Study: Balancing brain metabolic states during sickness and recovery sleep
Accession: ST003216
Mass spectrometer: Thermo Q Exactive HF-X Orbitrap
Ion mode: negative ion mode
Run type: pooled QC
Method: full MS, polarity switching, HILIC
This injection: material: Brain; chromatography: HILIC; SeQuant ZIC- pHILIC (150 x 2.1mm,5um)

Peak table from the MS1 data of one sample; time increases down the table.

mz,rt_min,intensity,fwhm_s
89.0243,8.45,1.5e6,89
299.0536,8.45,8.0e5,11
171.0064,8.47,3.4e6,3
124.0305,8.47,3.5e5,13
207.1025,8.47,3.1e5,310
233.1546,8.49,4.1e5,392
149.0231,8.49,3.4e5,9
121.0295,8.51,4.7e6,16
138.0195,8.51,3.9e6,11
123.9955,8.51,3.2e6,9
78.9590,8.51,1.2e6,8
81.9531,8.51,6.8e5,6
133.0869,8.51,3.3e5,36
624.0664,8.53,1.8e6,11
749.0818,8.53,1.0e6,13
874.0968,8.53,7.9e5,11
363.0742,8.53,4.9e5,8
80.9651,8.53,4.7e5,12
144.1110,8.53,4.3e5,143
249.0293,8.53,4.0e5,9
128.0072,8.53,3.9e5,8
751.0773,8.53,2.9e5,11
499.0514,8.54,4.3e6,10
374.0363,8.54,4.5e5,8
316.0340,8.54,4.2e5,13
626.0618,8.54,3.8e5,10
128.0351,8.56,4.2e6,12
87.0451,8.56,3.7e6,16
111.9471,8.56,2.2e6,11
250.0212,8.56,6.6e5,9
125.0043,8.58,3.0e6,10
631.1398,8.58,8.9e5,9
106.9807,8.58,8.7e5,11
124.4102,8.58,7.7e5,10
123.6061,8.58,7.4e5,12
756.1550,8.58,4.6e5,7
103.9988,8.58,4.2e5,54
231.0985,8.58,3.2e5,10
226.0485,8.60,3.7e6,9
506.1247,8.60,1.4e6,9
